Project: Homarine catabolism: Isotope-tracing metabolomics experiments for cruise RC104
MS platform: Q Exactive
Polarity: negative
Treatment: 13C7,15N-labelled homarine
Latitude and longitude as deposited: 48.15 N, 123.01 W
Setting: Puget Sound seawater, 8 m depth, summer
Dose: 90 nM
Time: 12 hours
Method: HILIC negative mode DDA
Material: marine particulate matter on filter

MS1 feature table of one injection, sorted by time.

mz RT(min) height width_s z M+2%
105.9881 0.08 2.7e5 16 - -
61.0008 0.10 1.2e5 7 - -
84.9499 0.14 4.0e5 70 - -
85.9983 0.14 1.7e5 20 - -
214.0804 0.14 1.4e5 6 - -
82.9528 0.17 9.9e5 91 - -
61.0004 0.17 1.1e5 6 - -
61.9870 0.19 6.7e6 16 - -
61.0008 0.21 1.1e5 5 - -
145.0508 0.25 2.1e5 7 - -
82.0285 0.25 2.0e5 5 - -
107.0431 0.25 1.5e5 7 - -
214.0807 0.25 1.3e5 8 - -
136.0504 0.25 1.3e5 7 - -
65.0132 0.25 1.2e5 12 - -
111.0551 0.25 1.0e5 5 - -
68.0128 0.25 9.6e4 7 - -
61.0007 0.32 1.0e5 8 - -
107.0350 0.36 4.5e5 12 - -
120.0555 0.36 1.4e5 27 - -
132.0555 0.38 2.6e5 6 - -
130.0398 0.38 9.6e4 6 - -
61.0005 0.45 1.2e5 9 - -
214.0808 0.47 1.3e5 11 - -
61.0008 0.52 1.2e5 7 - -
61.0005 0.65 1.2e5 7 - -
61.0007 0.74 1.2e5 16 - -
61.0166 0.74 1.0e5 6 - -
100.9843 0.95 2.2e5 59 - -
214.0808 0.95 1.3e5 16 - -
122.9663 1.08 1.5e5 234 - -
228.9313 1.11 1.2e5 121 - -
162.9590 1.13 1.5e5 127 - -
188.9385 1.17 1.4e5 121 - -
106.0397 1.20 2.0e6 7 1 -
107.0350 1.20 4.1e5 7 - -
109.0394 1.20 3.3e5 12 1 -
132.0555 1.20 2.2e5 7 1 -
105.0445 1.20 1.3e5 7 - -
145.0508 1.20 1.2e5 7 - -
120.0554 1.20 1.1e5 7 - -
61.0168 1.24 9.7e4 8 - -
100.9843 1.27 2.5e5 242 - -
61.1150 1.29 1.1e5 12 - -
61.9951 1.31 1.9e6 85 - -
61.9870 1.33 1.6e6 7 - -
298.9426 1.33 1.3e5 18 - -
81.0445 1.35 3.8e5 84 - -
214.0809 1.35 1.9e5 19 - -
301.0477 1.39 1.2e5 12 1 -
61.0006 1.44 1.5e5 28 - -
61.9870 1.47 1.4e6 8 - -
237.0351 1.47 8.8e4 13 - -
223.0193 1.51 3.1e5 11 1 -
61.9952 1.55 1.7e6 8 - -
171.1381 1.55 1.3e5 21 - -
157.1223 1.62 3.8e5 15 1 -
61.9870 1.64 2.2e6 16 - -
214.0809 1.64 1.5e5 29 - -
319.1394 1.73 1.9e5 13 1 -
143.1066 1.75 3.2e5 19 1 -
80.0104 1.82 1.0e5 210 - -
129.0909 1.88 1.6e5 20 - -
61.9870 1.91 3.2e6 7 - -
185.0270 1.91 1.2e5 24 1 -
207.0115 1.93 4.9e5 25 1 5
75.0074 1.93 1.7e5 542 - -
61.1150 1.93 9.1e4 13 - -
183.0113 1.95 1.3e5 20 - -
61.0167 1.95 9.8e4 8 - -
171.1017 2.04 9.1e4 25 1 -
61.9870 2.08 1.1e6 5 - -
214.0810 2.11 1.4e5 36 - -
149.0597 2.15 2.3e5 13 1 -
115.0751 2.17 1.7e6 12 1 -
61.0167 2.17 8.8e4 6 - -
171.0111 2.19 2.0e5 18 - -
61.9870 2.22 1.0e6 7 - -
61.9953 2.26 1.4e6 5 - -
61.9870 2.28 1.1e6 5 - -
61.1150 2.28 9.0e4 17 - -
61.0006 2.30 1.3e5 26 - -
139.0058 2.33 1.5e5 13 - -
135.0439 2.35 1.3e5 6 - -
131.0701 2.35 9.3e4 9 - -
61.9870 2.37 7.0e6 4 - -
107.0350 2.37 4.6e5 8 - -
82.0397 2.37 2.0e5 15 - -
121.0507 2.37 2.0e5 5 - -
148.0505 2.37 9.5e4 9 - -
91.0207 2.39 6.3e5 19 - -
199.0605 2.39 1.5e5 5 - -
208.1098 2.39 1.1e5 5 - -
207.1019 2.39 9.8e4 7 - -
101.0594 2.41 8.2e5 6 - -
233.1025 2.41 5.5e5 4 - -
265.1290 2.41 2.2e5 4 1 -
209.0448 2.41 1.8e5 5 - -
178.0262 2.41 1.1e5 5 - -
61.9952 2.48 1.6e6 5 - -
98.9544 2.53 1.1e5 21 - -
61.0004 2.53 1.1e5 5 - -
61.9952 2.55 1.5e6 5 - -
132.0555 2.57 1.9e5 25 - -
121.0282 2.57 1.2e5 12 1 -
145.0508 2.57 9.5e4 5 - -
105.0445 2.57 9.2e4 24 1 -
61.9870 2.59 9.4e5 21 - -
61.0007 2.59 1.2e5 14 - -
214.0807 2.64 1.3e5 7 - -
121.0282 2.73 1.3e5 33 - -
107.0354 2.73 1.1e5 11 - -
214.0808 2.81 1.3e5 11 - -
81.0445 2.84 3.7e5 295 - -
106.0397 2.86 1.4e6 11 1 1
107.0350 2.86 3.1e5 10 1 -
91.0288 2.86 2.0e5 53 1 -
92.0241 2.86 9.8e4 10 - -
61.9870 2.91 8.9e5 11 - -
96.9588 3.02 1.6e5 81 - -
214.0809 3.02 1.4e5 27 - -
124.9902 3.07 1.5e5 36 - -
61.9870 3.11 9.0e5 20 - -
61.0005 3.13 1.2e5 21 - -
162.9590 3.22 1.2e5 112 - -
214.0808 3.37 1.2e5 12 - -
61.0007 3.39 1.3e5 32 - -
61.0168 3.46 8.9e4 7 - -
61.1149 3.48 9.4e4 17 - -
106.0397 3.51 1.2e6 22 1 -
107.0350 3.51 2.0e5 17 - -
91.0288 3.51 1.5e5 18 - -
92.0241 3.51 9.3e4 5 - -
61.9870 3.66 1.3e6 19 - -
87.0438 3.66 3.0e5 37 1 -
132.0555 3.68 1.4e5 14 - -
214.0809 3.79 1.3e5 31 - -
106.0397 3.84 7.5e5 5 - -
61.9953 3.88 1.6e6 5 - -
61.1150 3.92 9.1e4 6 - -
61.9951 4.03 1.7e6 14 - -
106.0397 4.03 1.0e6 7 1 -
107.0350 4.03 2.0e5 7 - -
82.0397 4.03 1.6e5 6 - -
61.0004 4.03 1.2e5 10 - -
132.0555 4.03 9.4e4 7 - -
110.9744 4.12 1.5e5 27 - -
61.0168 4.14 9.4e4 6 - -
106.0398 4.16 1.3e6 5 1 -
107.0350 4.16 2.6e5 4 - -
91.0288 4.16 1.6e5 5 - -
132.0555 4.16 1.5e5 5 - -
61.0006 4.16 1.3e5 12 - -
61.1149 4.16 9.2e4 12 - -
145.0508 4.16 9.0e4 4 - -
82.9528 4.20 2.9e5 115 - -
214.0809 4.20 1.3e5 9 - -
61.1150 4.33 9.5e4 9 - -
61.0004 4.41 1.1e5 10 - -
106.0398 4.51 1.3e6 6 1 -
83.0238 4.51 3.5e5 14 - -
107.0350 4.51 3.0e5 5 - -
109.0394 4.51 2.3e5 8 - -
91.0288 4.51 1.9e5 6 - -
132.0555 4.51 1.3e5 6 1 -
82.0397 4.51 1.3e5 8 - -
92.0241 4.51 1.1e5 5 - -
145.0508 4.51 1.0e5 4 - -
82.0285 4.51 8.8e4 8 - -
61.0007 4.53 1.2e5 9 - -
212.0546 4.59 9.4e4 10 - -
61.9870 4.66 9.6e5 15 - -
76.9687 4.72 1.4e5 384 - -
61.1150 4.72 1.0e5 5 - -
61.9870 4.74 1.0e6 8 - -
214.0808 4.80 1.3e5 20 - -
61.0008 4.87 1.1e5 7 - -
134.0460 5.00 2.0e5 33 - -
126.9038 5.04 2.1e5 18 - -
214.0808 5.11 1.3e5 9 - -
214.0809 5.20 1.4e5 14 - -
61.1149 5.20 1.0e5 25 - -
63.9912 5.20 9.4e4 36 - -
61.9870 5.22 1.0e7 44 - -
61.9951 5.22 1.8e6 160 - -
62.9960 5.22 1.7e6 267 - -
209.9484 5.22 1.3e6 29 1 14
93.0000 5.24 1.3e5 27 - -
73.0282 5.24 1.1e5 32 - -
61.0005 5.29 1.5e5 24 - -
61.1150 5.39 9.8e4 4 - -
214.0808 5.49 1.3e5 11 - -
146.9648 5.51 6.6e5 64 - -
61.0006 5.55 1.4e5 17 - -
61.0012 5.71 9.0e4 5 - -
61.0005 5.75 1.4e5 8 - -
106.0397 5.82 9.5e5 12 1 -
107.0350 5.82 2.1e5 11 - -
132.0555 5.82 1.1e5 12 - -
214.0806 5.86 1.2e5 5 - -
61.0007 6.00 1.3e5 16 - -
93.0332 6.00 1.0e5 336 - -
107.0350 6.04 1.6e5 8 - -
214.0804 6.04 1.5e5 17 - -
61.0167 6.06 1.1e5 12 - -
144.0598 6.09 1.1e5 28 - -
214.0808 6.27 1.5e5 13 - -
61.0168 6.31 9.4e4 15 - -
214.0807 6.46 1.4e5 21 - -
82.0397 6.50 1.1e5 7 - -
107.0350 6.57 1.7e5 12 - -
61.0007 6.57 1.1e5 15 - -
132.0555 6.57 1.1e5 9 - -
89.0231 6.64 6.6e5 30 - -
61.9870 6.66 1.4e6 17 - -
214.0807 6.68 1.2e5 7 - -
61.0007 6.74 1.2e5 8 - -
61.1150 6.79 1.0e5 12 - -
214.0807 6.83 1.6e5 16 - -
61.9953 6.91 1.5e6 9 - -
74.9925 6.94 1.4e5 31 - -
61.0168 6.98 1.2e5 8 - -
61.9954 7.00 1.5e6 5 - -
61.9951 7.07 1.6e6 15 - -
62.9960 7.07 1.5e6 10 - -
61.9953 7.11 1.5e6 5 - -
61.9952 7.16 1.6e6 5 - -
61.9870 7.20 1.8e6 8 - -
106.0397 7.22 2.0e6 6 1 -
107.0350 7.22 4.8e5 5 - -
132.0555 7.22 2.9e5 5 1 -
91.0288 7.22 2.5e5 6 - -
145.0508 7.22 1.8e5 5 - -
82.0285 7.22 1.3e5 14 - -
105.0445 7.22 1.1e5 6 - -
120.0554 7.22 1.1e5 5 - -
123.0551 7.22 9.9e4 14 - -
148.0505 7.22 9.1e4 5 - -
62.9960 7.25 1.9e6 21 - -
214.0809 7.25 1.9e5 19 - -
61.0008 7.27 9.9e4 20 - -
61.1150 7.29 1.1e5 20 - -
83.0237 7.38 4.4e5 14 - -
109.0394 7.38 3.2e5 19 1 -
82.0397 7.38 1.2e5 14 - -
92.0241 7.38 1.1e5 7 - -
141.0002 7.38 8.9e4 33 - -
65.0132 7.38 8.9e4 8 - -
61.9870 7.42 2.4e6 13 - -
214.0809 7.46 1.9e5 34 - -
145.0508 7.46 9.3e4 9 - -
61.9951 7.48 2.1e6 20 - -
81.0445 7.48 2.3e5 135 - -
61.0005 7.48 1.8e5 26 - -
61.0168 7.52 1.3e5 8 - -
61.9953 7.57 1.6e6 5 - -
61.9951 7.61 1.7e6 10 - -
61.9951 7.65 1.6e6 17 - -
74.9925 7.65 3.2e5 35 - -
61.0008 7.72 9.8e4 7 - -
157.0148 7.76 8.9e4 158 - -
74.9925 7.79 3.6e5 8 - -
61.9870 7.83 1.9e6 12 - -
61.9950 7.85 1.4e6 13 - -
61.9870 7.87 1.9e6 13 - -
128.0341 7.87 5.0e5 14 1 -
145.0508 7.87 9.2e4 5 - -
116.0704 7.87 8.8e4 14 - -
61.9951 7.89 1.5e6 5 - -
62.9960 7.89 1.4e6 7 - -
124.9901 7.89 8.0e5 12 1 3
61.9952 7.94 1.4e6 4 - -
61.0007 8.00 9.5e4 10 - -
74.9925 8.05 5.0e5 19 - -
61.9870 8.06 1.7e6 9 - -
61.9951 8.06 1.5e6 9 - -
61.0011 8.06 9.0e4 9 - -
180.9572 8.11 9.1e4 110 - -
61.9870 8.13 1.7e6 10 - -
61.9952 8.13 1.4e6 4 - -
62.9960 8.18 1.4e6 12 - -
74.9925 8.18 5.4e5 8 - -
107.0350 8.24 2.5e5 9 - -
214.0810 8.24 1.3e5 37 - -
145.0508 8.24 9.3e4 8 - -
61.9870 8.26 1.7e6 10 - -
61.9951 8.28 1.5e6 13 - -
61.9953 8.33 1.4e6 6 - -
74.9925 8.37 6.4e5 8 - -
102.0547 8.40 1.1e5 172 - -
61.9953 8.42 1.4e6 9 - -
61.1150 8.42 9.7e4 13 - -
61.0167 8.44 8.8e4 5 - -
61.9870 8.45 1.8e6 12 - -
140.9644 8.48 1.5e5 82 - -
95.9788 8.48 1.3e5 463 - -
96.9761 8.48 9.1e4 105 - -
83.0238 8.50 3.0e5 6 - -
61.9953 8.52 1.4e6 6 - -
92.0241 8.52 1.0e5 8 - -
214.0806 8.57 1.4e5 11 - -
76.9687 8.57 1.3e5 98 - -
61.9870 8.62 1.7e6 14 - -
107.0350 8.65 2.8e5 28 - -
61.0005 8.65 1.8e5 18 - -
214.0796 8.68 1.4e5 22 - -
296.6858 8.72 7.6e5 5 - -
294.6879 8.72 7.5e5 5 - -
222.7642 8.72 3.0e5 55 - -
292.6900 8.72 2.7e5 5 - -
298.6838 8.72 2.1e5 5 - -
220.7661 8.72 1.4e5 54 - -
61.0167 8.72 1.3e5 10 - -
375.6044 8.72 1.1e5 11 - -
145.0509 8.74 1.4e5 15 - -
61.1150 8.74 9.3e4 5 - -
160.8420 8.76 9.2e4 27 - -
80.9155 8.78 1.3e7 51 - -
78.9175 8.78 9.4e6 51 - -
142.9161 8.78 2.9e6 50 - -
140.9181 8.78 2.6e6 51 1 -
301.6828 8.78 3.0e5 53 - -
303.6808 8.84 3.6e5 52 - -
61.0168 8.84 1.6e5 8 - -
150.0410 8.84 1.3e5 16 - -
61.1150 8.87 1.3e5 6 - -
61.0005 8.88 1.7e5 12 - -
299.6848 8.91 9.0e4 50 - -
61.9870 8.92 3.5e6 9 - -
61.0170 8.97 1.9e5 8 - -
214.0808 9.07 1.6e5 31 - -
61.9870 9.11 1.7e6 12 - -
145.0508 9.11 1.3e5 9 - -
75.9933 9.11 1.3e5 103 - -
82.0285 9.11 1.0e5 11 - -
123.0551 9.11 9.2e4 14 - -
182.8241 9.14 4.7e5 65 - -
180.8261 9.14 2.5e5 65 - -
224.7622 9.14 2.3e5 54 - -
304.6800 9.14 1.3e5 55 - -
305.6789 9.16 1.9e5 53 - -
306.6777 9.16 1.0e5 52 - -
184.8220 9.18 2.3e5 66 - -
61.9870 9.20 1.7e6 6 - -
302.6823 9.22 1.1e5 53 - -
90.9700 9.26 4.2e5 133 - -
61.0168 9.32 2.0e5 9 - -
214.0809 9.32 1.4e5 13 - -
61.9870 9.34 1.6e6 21 - -
74.9925 9.37 1.0e6 98 - -
132.9831 9.37 2.2e5 44 - -
61.0007 9.37 1.5e5 4 - -
83.0237 9.43 3.7e5 14 - -
61.0006 9.43 1.6e5 10 - -
145.0509 9.43 1.4e5 11 - -
152.9948 9.43 1.2e5 50 - -
106.0398 9.45 1.6e6 14 1 1
109.0394 9.45 3.6e5 29 1 -
107.0350 9.45 3.1e5 13 1 -
91.0288 9.45 2.3e5 15 - -
76.9900 9.45 1.7e5 99 - -
214.0810 9.45 1.3e5 13 - -
120.0555 9.45 1.2e5 14 - -
131.0351 9.45 9.5e4 7 - -
65.0132 9.51 1.1e5 14 - -
206.7884 9.53 9.4e4 16 - -
114.0548 9.53 8.8e4 15 - -
178.8146 9.55 1.2e5 21 - -
176.8164 9.55 1.1e5 16 - -
155.9101 9.61 4.6e5 6 - -
209.9484 9.61 3.4e5 14 1 13
132.0555 9.63 2.5e5 9 1 -
92.0241 9.63 1.5e5 6 - -
61.0005 9.63 1.4e5 7 - -
214.0802 9.63 1.3e5 22 - -
148.0505 9.63 1.1e5 7 - -
131.0351 9.63 1.0e5 9 - -
107.0431 9.63 9.6e4 6 - -
121.0507 9.63 9.4e4 6 - -
61.0168 9.67 1.5e5 6 - -
182.9292 9.70 7.5e5 28 1 38
134.8935 9.72 1.3e5 57 - -
169.8326 9.79 1.1e5 45 - -
94.9237 9.80 2.0e5 13 - -
172.8407 9.82 2.6e5 22 1 -
61.1150 9.82 1.0e5 6 - -
176.8358 9.85 2.1e5 21 - -
167.8357 9.85 1.1e5 97 - -
145.0508 9.85 1.0e5 5 - -
92.9267 9.86 4.0e5 15 - -
61.0005 9.86 1.4e5 6 - -
174.8385 9.88 3.1e5 21 - -
160.8410 9.97 2.5e6 5 1 98
197.8072 9.97 1.4e6 5 - -
195.8101 9.97 1.0e6 5 - -
164.8351 9.97 7.8e5 5 - -
199.8042 9.97 6.3e5 5 - -
209.9484 9.97 3.3e5 3 1 -
158.8457 9.97 1.4e5 5 - -
201.8013 9.97 1.0e5 5 - -
